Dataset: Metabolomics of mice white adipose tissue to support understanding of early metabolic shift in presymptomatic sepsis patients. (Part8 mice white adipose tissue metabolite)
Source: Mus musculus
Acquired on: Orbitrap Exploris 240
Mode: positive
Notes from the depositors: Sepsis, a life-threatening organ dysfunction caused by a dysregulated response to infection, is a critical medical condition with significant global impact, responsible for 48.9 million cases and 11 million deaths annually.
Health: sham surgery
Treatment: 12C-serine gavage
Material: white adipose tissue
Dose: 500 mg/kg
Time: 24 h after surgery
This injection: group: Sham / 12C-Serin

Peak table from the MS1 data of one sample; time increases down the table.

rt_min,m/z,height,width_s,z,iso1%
7.75,133.101,2.5e5,4,-,-
7.75,139.112,2.4e5,10,-,-
7.75,116.107,2.1e5,24,-,-
7.75,149.133,1.8e5,5,-,-
7.76,95.085,5.9e5,7,-,-
7.76,246.222,4.2e5,4,-,-
7.76,97.101,4.0e5,3,-,-
7.76,151.148,3.4e5,4,-,-
7.76,130.159,3.1e5,86,-,-
7.76,115.075,2.7e5,11,-,-
7.76,141.091,2.5e5,15,-,-
7.76,85.065,2.5e5,9,-,-
7.76,121.101,2.4e5,28,-,-
7.76,97.065,2.1e5,9,-,-
7.76,141.102,2.0e5,69,-,-
7.76,118.979,1.9e5,82,-,-
7.78,658.287,4.1e5,3,-,-
7.78,333.049,2.7e5,3,-,-
7.79,255.159,5.6e5,3,-,-
7.79,195.138,4.6e5,7,-,-
7.79,236.136,4.5e5,10,-,-
7.79,617.356,4.3e5,3,-,-
7.79,279.093,3.4e5,3,-,-
7.79,119.085,3.2e5,7,-,-
7.79,127.112,3.1e5,4,-,-
7.79,123.080,2.8e5,23,-,-
7.80,90.977,3.5e5,94,-,-
7.80,236.907,3.4e5,91,-,-
7.80,217.143,2.9e5,4,-,-
7.81,859.684,2.9e5,4,-,-
7.81,798.279,2.1e5,4,-,-
7.81,222.112,1.8e5,60,-,-
7.82,191.164,6.1e5,3,-,-
7.82,175.112,4.9e5,9,-,-
7.82,259.130,4.7e5,3,-,-
7.82,798.566,2.2e5,5,-,-
7.82,212.165,1.7e5,5,-,-
7.82,179.064,1.6e5,60,-,-
7.83,237.079,5.3e5,3,-,-
7.83,269.175,2.3e5,6,-,-
7.83,186.149,1.5e5,59,-,-
7.83,229.143,1.5e5,5,-,-
7.83,130.086,1.4e5,43,-,-
7.84,241.141,5.3e5,3,-,-
7.84,240.196,5.2e5,3,-,-
7.84,215.164,4.8e5,5,-,-
7.84,201.149,3.7e5,3,-,-
7.84,191.143,1.2e5,11,-,-
7.85,81.070,5.2e5,4,-,-
7.85,237.147,4.2e5,6,-,-
7.85,100.076,3.3e5,4,-,-
7.85,137.132,3.3e5,4,-,-
7.85,442.337,2.2e5,4,-,-
7.85,99.044,1.9e5,9,-,-
7.85,200.165,1.7e5,6,-,-
7.86,102.091,3.2e5,5,-,-
7.86,185.154,2.2e5,6,-,-
7.86,183.078,1.3e5,58,-,-
7.86,193.122,1.2e5,7,-,-
7.87,382.837,2.7e5,82,-,-
7.87,265.143,2.5e5,3,-,-
7.87,268.238,2.3e5,3,-,-
7.87,281.174,2.1e5,5,-,-
7.87,267.925,1.6e5,59,-,-
7.88,350.987,5.8e5,3,-,-
7.88,254.994,5.3e5,3,-,-
7.88,98.984,4.9e5,3,-,-
7.88,348.990,4.9e5,3,-,-
7.88,176.989,4.9e5,3,-,-
7.88,133.086,1.5e5,58,-,-
7.88,88.112,1.4e5,58,-,-
7.88,236.072,1.2e5,7,-,-
7.90,392.228,5.1e5,3,-,-
7.90,226.123,2.7e5,3,-,-
7.90,207.174,2.1e5,14,-,-
7.91,244.206,4.2e5,4,-,-
7.91,223.117,1.9e5,26,-,-
7.91,146.081,1.2e5,6,-,-
7.91,214.180,1.2e5,4,-,-
7.92,308.185,4.9e5,3,-,-
7.92,415.212,3.4e5,3,-,-
7.92,197.154,3.0e5,24,-,-
7.92,253.143,2.0e5,10,-,-
7.92,172.152,1.4e5,58,-,-
7.93,266.139,5.3e5,3,-,-
7.93,304.894,4.0e5,90,-,-
7.93,369.384,2.6e5,20,-,-
7.93,210.185,2.4e5,3,-,-
7.93,179.143,1.9e5,16,-,-
7.94,242.211,5.1e5,3,-,-
7.94,163.148,1.2e5,5,-,-
7.95,447.346,1.5e5,57,-,-
7.95,181.159,1.3e5,17,-,-
7.95,98.096,9.2e4,5,-,-
7.96,163.075,1.9e5,8,-,-
7.96,183.174,1.7e5,31,-,-
7.96,283.190,1.3e5,3,-,-
7.96,297.169,1.1e5,3,-,-
7.96,285.242,9.2e4,7,-,-
7.97,396.274,3.3e5,4,-,-
7.97,263.164,3.2e5,7,-,-
7.97,311.185,2.2e5,3,-,-
7.97,255.136,2.2e5,3,-,-
7.97,221.117,1.5e5,5,-,-
7.97,91.054,1.1e5,24,-,-
7.97,203.107,1.1e5,5,-,-
7.98,97.101,5.0e5,3,-,-
7.98,309.204,4.7e5,5,-,-
7.98,179.107,3.7e5,4,-,-
7.98,277.179,3.5e5,4,-,-
7.98,187.148,3.5e5,3,-,-
7.98,205.159,3.1e5,5,-,-
7.98,71.086,1.4e5,53,-,-
7.98,449.299,1.4e5,3,-,-
7.99,427.317,4.1e5,3,-,-
7.99,240.196,2.1e5,3,-,-
7.99,382.298,1.9e5,11,-,-
8.01,213.148,3.3e5,9,-,-
8.01,213.185,2.1e5,16,-,-
8.01,153.127,1.7e5,15,-,-
8.01,321.315,8.7e4,4,-,-
8.02,384.274,4.0e5,6,-,-
8.02,285.206,3.2e5,5,-,-
8.02,339.214,2.6e5,3,-,-
8.02,241.143,2.4e5,3,-,-
8.02,307.188,2.3e5,3,-,-
8.02,302.233,1.6e5,3,-,-
8.02,299.062,1.5e5,6,-,-
8.02,90.091,1.4e5,55,-,-
8.02,269.248,1.2e5,56,-,-
8.02,127.075,1.0e5,5,-,-
8.02,280.105,9.1e4,5,-,-
8.03,295.190,5.5e5,3,-,-
8.03,318.281,4.3e5,3,-,-
8.03,490.265,3.5e5,3,-,-
8.03,299.222,1.2e5,7,-,-
8.03,161.132,9.6e4,7,-,-
8.04,376.297,5.4e5,20,-,-
8.04,297.242,2.8e5,5,-,-
8.04,372.244,2.2e5,59,-,-
8.04,287.233,2.1e5,3,-,-
8.04,238.142,1.9e5,3,-,-
8.04,177.993,1.3e5,53,-,-
8.04,131.961,1.1e5,52,-,-
8.04,187.133,9.2e4,3,-,-
8.05,84.081,1.0e5,18,-,-
8.05,137.132,1.0e5,5,-,-
8.05,364.834,1.0e5,10,-,-
8.06,381.298,4.0e5,58,-,-
8.06,196.170,1.8e5,29,-,-
8.06,450.824,1.8e5,58,-,-
8.07,319.175,4.1e5,3,-,-
8.07,548.322,2.8e5,3,-,-
8.07,210.185,2.7e5,3,-,-
8.07,217.106,1.8e5,51,-,-
8.07,145.967,1.6e5,58,-,-
8.07,786.600,1.5e5,10,-,-
8.07,119.959,1.5e5,59,-,-
8.07,258.206,1.2e5,3,-,-
8.07,99.044,1.1e5,25,-,-
8.07,332.860,9.5e4,7,-,-
8.07,296.899,8.7e4,9,-,-
8.07,265.216,8.5e4,5,-,-
8.08,460.270,6.0e5,3,-,-
8.08,281.138,5.5e5,3,-,-
8.08,488.301,4.0e5,3,-,-
8.08,173.153,3.7e5,4,-,-
8.08,458.235,3.4e5,3,-,-
8.08,184.170,3.3e5,4,-,-
8.08,295.117,3.2e5,3,-,-
8.08,223.169,3.1e5,24,-,-
8.08,453.168,3.1e5,3,-,-
8.08,397.201,2.8e5,3,-,-
8.08,87.084,2.3e5,18,-,-
8.08,115.112,2.1e5,3,-,-
8.08,251.173,2.1e5,3,-,-
8.09,620.364,3.3e5,3,-,-
8.09,271.188,2.8e5,5,-,-
8.09,117.091,1.4e5,39,-,-
8.09,241.180,1.2e5,3,-,-
8.09,127.112,1.2e5,4,-,-
8.09,282.883,1.1e5,51,-,-
8.09,291.195,9.4e4,9,-,-
8.09,144.066,8.4e4,15,-,-
8.10,254.211,3.8e5,7,-,-
8.10,236.165,3.3e5,3,-,-
8.10,225.091,3.1e5,3,-,-
8.10,225.185,1.7e5,49,-,-
8.10,283.175,1.3e5,53,-,-
8.10,134.959,1.0e5,49,-,-
8.10,235.132,8.7e4,6,-,-
8.10,89.071,8.0e4,15,-,-
8.11,214.253,4.9e5,4,-,-
8.11,378.813,1.2e5,50,-,-
8.13,283.188,2.8e5,4,-,-
8.13,226.216,1.7e5,4,-,-
8.13,115.075,1.7e5,32,-,-
8.13,175.148,1.7e5,18,-,-
8.13,282.204,8.6e4,7,-,-
8.14,253.180,4.8e5,5,-,-
8.14,143.070,4.3e5,3,-,-
8.14,706.328,3.6e5,3,-,-
8.14,331.217,3.3e5,4,-,-
8.14,111.044,2.9e5,3,-,-
8.14,377.300,2.7e5,4,-,-
8.14,153.091,1.3e5,58,-,-
8.14,747.534,8.2e4,7,-,-
8.14,163.148,7.7e4,7,-,-
8.15,177.127,4.3e5,4,-,-
8.15,135.117,4.0e5,5,-,-
8.15,219.174,3.4e5,6,-,-
8.15,200.237,3.2e5,3,-,-
8.15,153.127,3.1e5,5,-,-
8.15,253.141,2.7e5,5,-,-
8.15,149.132,2.4e5,4,-,-
8.15,333.300,1.5e5,52,-,-
8.15,197.190,1.1e5,8,-,-
8.15,167.143,1.1e5,8,-,-
8.15,111.080,1.0e5,16,-,-
8.15,139.075,9.6e4,7,-,-
8.15,368.425,9.2e4,12,-,-
8.16,149.096,4.7e5,3,-,-
8.16,294.206,4.4e5,3,-,-
8.16,239.201,2.5e5,5,-,-
8.16,149.060,2.5e5,3,-,-
8.16,201.128,2.1e5,5,-,-
8.16,169.086,1.6e5,60,-,-
8.16,211.206,1.0e5,4,-,-
8.16,551.339,1.0e5,3,-,-
8.16,280.162,9.7e4,12,-,-
8.16,195.102,9.5e4,5,-,-
8.16,193.195,9.2e4,4,-,-
8.16,230.183,6.7e4,5,-,-
8.17,294.183,2.0e5,3,-,-
8.17,272.258,1.5e5,3,-,-
8.17,195.174,1.2e5,8,-,-
8.17,137.096,1.1e5,24,-,-
8.17,177.164,7.9e4,5,-,-
8.18,387.193,4.4e5,3,-,-
8.18,182.009,2.2e5,3,-,-
8.18,233.190,1.5e5,5,-,-
8.18,127.956,1.4e5,58,-,-
8.18,295.226,1.3e5,11,-,-
8.18,120.102,1.1e5,41,-,-
8.18,298.207,8.9e4,7,-,-
8.19,72.044,8.9e4,9,-,-
8.19,255.195,7.2e4,4,-,-
8.20,285.206,1.1e5,14,-,-
8.20,600.698,9.7e4,10,-,-
8.20,399.235,8.9e4,14,-,-
8.20,199.133,8.0e4,5,-,-
8.21,252.172,3.9e5,3,-,-
8.21,223.075,3.3e5,4,-,-
8.21,217.162,2.2e5,9,-,-
8.21,363.099,1.9e5,4,-,-
8.21,220.146,1.3e5,3,-,-
8.21,98.096,1.3e5,43,-,-
8.21,332.251,1.1e5,4,-,-
8.21,190.077,1.0e5,43,-,-
8.21,476.307,8.6e4,14,-,-
8.21,810.601,7.0e4,6,-,-
8.22,311.128,5.5e5,3,-,-
8.22,314.850,3.3e5,105,-,-
8.22,344.243,2.7e5,3,-,-
8.22,327.217,2.2e5,4,-,-
8.22,356.186,2.1e5,4,-,-
8.22,358.222,1.6e5,3,-,-
8.22,281.247,1.4e5,58,-,-
8.22,189.978,9.2e4,14,-,-
8.23,230.248,5.2e5,4,-,-
8.23,103.075,6.9e4,7,-,-
8.25,163.039,5.1e5,4,-,-
8.25,251.128,4.8e5,3,-,-
8.25,129.127,3.5e5,3,-,-
8.26,263.081,4.1e5,4,-,-
8.26,203.143,3.9e5,3,-,-
8.26,86.060,1.0e5,6,-,-
8.26,193.122,9.7e4,9,-,-
8.26,241.180,7.9e4,8,-,-
8.27,304.300,6.1e5,3,-,-
8.27,342.170,2.8e5,3,-,-
8.27,173.078,1.5e5,56,-,-
8.27,113.096,1.4e5,24,-,-
8.27,100.112,1.3e5,58,-,-
8.27,233.060,1.2e5,3,-,-
8.28,337.075,5.7e5,3,-,-
8.28,332.120,5.4e5,3,-,-
8.28,430.888,5.2e5,3,-,-
8.28,225.060,4.7e5,3,-,-
8.28,298.082,4.5e5,3,-,-
8.28,432.885,4.2e5,3,-,-
8.28,299.078,3.4e5,3,-,-
8.28,243.195,2.7e5,7,-,-
8.28,343.209,2.0e5,3,-,-
8.28,146.974,1.1e5,47,-,-
8.28,247.227,1.0e5,43,-,-
8.28,281.210,8.6e4,5,-,-
8.28,427.267,8.2e4,10,-,-
8.28,294.920,7.8e4,5,-,-
8.29,744.453,4.8e5,3,-,-
8.29,788.480,4.4e5,3,-,-
8.29,288.253,3.7e5,3,-,-
8.29,428.891,2.4e5,3,-,-
8.29,452.870,2.2e5,3,-,-
8.29,364.834,1.0e5,35,-,-
8.29,288.922,9.8e4,36,-,-
8.30,700.427,5.3e5,4,-,-
8.30,612.374,3.8e5,3,-,-
8.30,251.200,3.0e5,61,-,-
8.30,290.209,2.1e5,5,-,-
8.30,524.322,1.5e5,3,-,-
8.31,711.440,2.7e5,7,2,82
8.31,275.222,2.2e5,60,-,-
8.31,304.191,1.9e5,3,-,-
8.31,221.190,1.2e5,3,-,-
8.32,689.427,5.0e5,3,2,64
8.32,185.154,4.8e5,4,-,-
8.32,167.143,3.6e5,3,-,-
8.32,567.364,2.9e5,4,-,-
8.32,315.289,1.1e5,11,-,-
8.32,520.333,8.5e4,16,-,-
8.33,279.195,3.0e5,4,-,-
8.33,267.157,2.0e5,3,-,-
8.33,298.207,8.1e4,5,-,-
8.34,153.127,4.2e5,4,-,-
8.34,312.326,3.3e5,66,-,-
8.34,244.227,1.8e5,5,-,-
8.34,151.148,1.5e5,5,-,-
8.34,125.096,1.3e5,41,-,-
8.34,725.521,9.8e4,13,-,-
8.34,93.070,9.1e4,9,-,-
8.35,337.271,3.3e5,12,-,-
8.35,315.157,3.3e5,3,-,-
8.35,237.185,2.5e5,9,-,-
8.35,84.960,2.3e5,59,-,-
8.35,307.248,2.2e5,5,-,-
8.35,348.217,2.2e5,3,-,-
8.35,87.084,2.1e5,22,-,-
8.35,128.071,1.1e5,50,-,-
8.35,413.266,1.0e5,47,-,-
8.35,366.865,9.9e4,39,-,-
8.35,810.599,9.6e4,5,-,-
8.35,251.163,8.1e4,5,-,-
8.35,472.781,7.9e4,13,-,-
8.35,699.266,7.6e4,26,-,-
8.37,682.290,5.3e5,58,-,-
8.37,221.117,5.3e5,3,-,-
8.37,920.558,5.2e5,3,1,48
8.37,272.258,3.9e5,3,-,-
8.37,277.180,3.2e5,5,-,-
8.37,460.781,2.8e5,5,-,-
8.37,964.583,2.6e5,3,-,-
8.37,438.769,1.9e5,3,-,-
8.37,288.225,1.7e5,59,-,-
8.37,295.226,1.6e5,12,-,-
8.37,478.316,1.5e5,3,-,-
8.37,226.951,1.5e5,56,-,-
8.37,301.141,1.2e5,39,-,-
8.37,84.081,1.1e5,30,-,-
8.37,521.328,9.4e4,26,-,-
8.37,287.149,7.4e4,10,-,-
8.38,101.023,4.8e5,3,-,-
8.38,211.169,4.3e5,11,-,-
8.38,119.034,3.7e5,3,-,-
8.38,416.756,3.0e5,3,-,-
8.38,253.141,2.7e5,4,-,-
8.38,392.243,2.6e5,3,-,-
8.38,157.086,1.9e5,3,-,-
8.38,381.243,1.7e5,3,-,-
8.38,313.237,1.3e5,7,-,-
8.38,512.795,1.3e5,4,-,-
8.38,273.185,1.1e5,24,-,-
8.38,444.807,1.1e5,51,-,-
8.38,654.259,1.1e5,43,-,-
8.38,239.127,9.9e4,5,-,-
8.38,332.860,9.2e4,36,-,-
8.38,257.248,8.7e4,13,-,-
8.38,193.122,8.4e4,11,-,-
8.38,230.183,8.2e4,18,-,-
8.38,215.164,7.2e4,7,-,-
8.39,269.173,4.7e5,3,-,-
8.39,436.270,3.8e5,3,-,-
8.39,174.128,1.7e5,60,-,-
8.39,358.222,1.6e5,4,-,-
8.39,313.957,1.5e5,51,-,-
8.39,151.112,9.6e4,18,-,-
8.39,144.066,8.3e4,7,-,-
8.40,297.204,5.3e5,60,-,-
8.40,296.899,7.1e4,7,-,-
8.41,367.257,3.8e5,3,-,-
8.41,313.143,1.6e5,58,-,-
8.41,84.044,7.4e4,4,-,-
8.41,255.195,6.8e4,3,-,-
8.42,298.201,2.1e5,3,-,-
8.42,281.117,1.5e5,3,-,-
8.42,248.900,1.0e5,36,-,-
8.42,291.253,9.6e4,42,-,-
8.42,111.080,7.5e4,6,-,-
8.42,654.333,7.0e4,4,-,-
8.43,296.222,3.1e5,3,-,-
